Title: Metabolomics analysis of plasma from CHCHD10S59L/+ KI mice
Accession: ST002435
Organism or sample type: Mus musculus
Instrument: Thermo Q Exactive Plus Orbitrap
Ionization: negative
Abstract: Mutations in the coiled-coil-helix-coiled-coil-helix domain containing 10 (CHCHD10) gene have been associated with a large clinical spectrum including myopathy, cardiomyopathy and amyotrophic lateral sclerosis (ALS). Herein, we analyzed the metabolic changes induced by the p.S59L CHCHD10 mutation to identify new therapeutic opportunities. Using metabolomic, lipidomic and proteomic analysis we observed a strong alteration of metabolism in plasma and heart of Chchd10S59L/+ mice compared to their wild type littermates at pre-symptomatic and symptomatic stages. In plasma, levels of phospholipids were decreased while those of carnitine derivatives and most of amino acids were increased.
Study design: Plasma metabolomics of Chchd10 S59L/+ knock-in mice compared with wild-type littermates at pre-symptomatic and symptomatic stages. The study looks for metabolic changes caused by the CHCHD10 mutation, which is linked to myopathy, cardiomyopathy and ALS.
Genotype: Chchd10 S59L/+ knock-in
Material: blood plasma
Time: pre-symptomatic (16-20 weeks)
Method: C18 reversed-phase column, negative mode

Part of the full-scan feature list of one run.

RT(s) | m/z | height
519 | 276.083 | 3.9e5
519 | 215.092 | 3.4e5
519 | 171.946 | 3.0e5
520 | 186.179 | 9.0e5
520 | 397.222 | 4.1e5
520 | 298.128 | 3.9e5
520 | 453.176 | 2.8e5
520 | 405.144 | 2.3e5
520 | 338.063 | 2.1e5
520 | 308.099 | 2.0e5
520 | 270.067 | 1.0e6
520 | 363.063 | 7.3e5
520 | 319.981 | 4.3e5
520 | 160.040 | 4.0e5
520 | 373.048 | 2.7e5
520 | 399.024 | 2.2e5
520 | 334.045 | 2.2e5
520 | 377.042 | 1.0e6
520 | 258.992 | 4.3e5
520 | 300.094 | 2.0e5
521 | 186.048 | 3.0e5
521 | 243.135 | 1.9e5
521 | 331.036 | 1.1e6
521 | 119.034 | 5.3e5
521 | 390.076 | 4.3e5
521 | 101.023 | 3.6e5
521 | 224.056 | 1.1e6
521 | 384.059 | 5.1e5
521 | 315.042 | 3.3e5
521 | 282.096 | 2.2e5
522 | 275.024 | 3.0e5
522 | 242.997 | 2.1e5
523 | 253.029 | 2.2e5
523 | 118.926 | 4.0e5
523 | 601.198 | 3.5e5
523 | 177.956 | 2.8e5
523 | 239.903 | 2.4e5
523 | 227.092 | 5.1e5
524 | 170.832 | 2.2e5
524 | 248.150 | 1.1e6
524 | 211.918 | 2.7e5
524 | 170.118 | 2.0e5
524 | 198.936 | 1.8e5
525 | 240.124 | 1.1e6
525 | 117.918 | 5.3e5
525 | 302.071 | 3.4e5
525 | 225.897 | 2.5e5
525 | 220.061 | 2.2e5
525 | 113.925 | 9.1e5
525 | 103.919 | 5.9e5
525 | 224.106 | 2.4e5
525 | 238.122 | 6.1e5
525 | 240.085 | 5.0e5
525 | 240.119 | 1.8e5
526 | 196.010 | 1.1e6
526 | 333.120 | 3.5e5
526 | 173.925 | 2.0e5
526 | 231.087 | 1.7e5
526 | 145.050 | 1.2e6
526 | 201.889 | 1.9e5
527 | 132.048 | 5.2e5
527 | 180.015 | 3.9e5
527 | 287.114 | 2.7e5
527 | 314.173 | 2.4e5
528 | 300.157 | 3.1e5
528 | 494.178 | 1.9e5
528 | 187.014 | 2.2e5
528 | 198.046 | 1.8e5
529 | 372.193 | 4.7e5
529 | 120.044 | 4.6e5
529 | 266.995 | 4.7e5
529 | 259.014 | 4.6e5
529 | 132.048 | 4.5e5
529 | 258.146 | 3.4e5
529 | 265.031 | 2.3e5
529 | 248.117 | 2.2e5
529 | 232.023 | 2.1e5
529 | 313.152 | 3.0e5
529 | 101.060 | 2.7e5
530 | 116.049 | 4.7e5
530 | 313.081 | 3.3e5
530 | 315.107 | 2.3e5
530 | 188.035 | 3.0e5
530 | 274.070 | 2.9e5
531 | 118.926 | 3.2e5
531 | 201.113 | 9.9e5
531 | 184.097 | 6.4e5
531 | 114.933 | 5.8e5
531 | 294.096 | 3.2e5
532 | 273.008 | 4.6e5
532 | 427.219 | 1.8e5
532 | 124.006 | 1.9e5
532 | 211.097 | 1.9e5
533 | 310.134 | 3.0e5
533 | 278.107 | 2.2e5
533 | 193.050 | 2.0e5
533 | 488.227 | 8.8e5
533 | 207.066 | 5.8e5
533 | 244.119 | 3.1e5
534 | 456.201 | 6.3e5
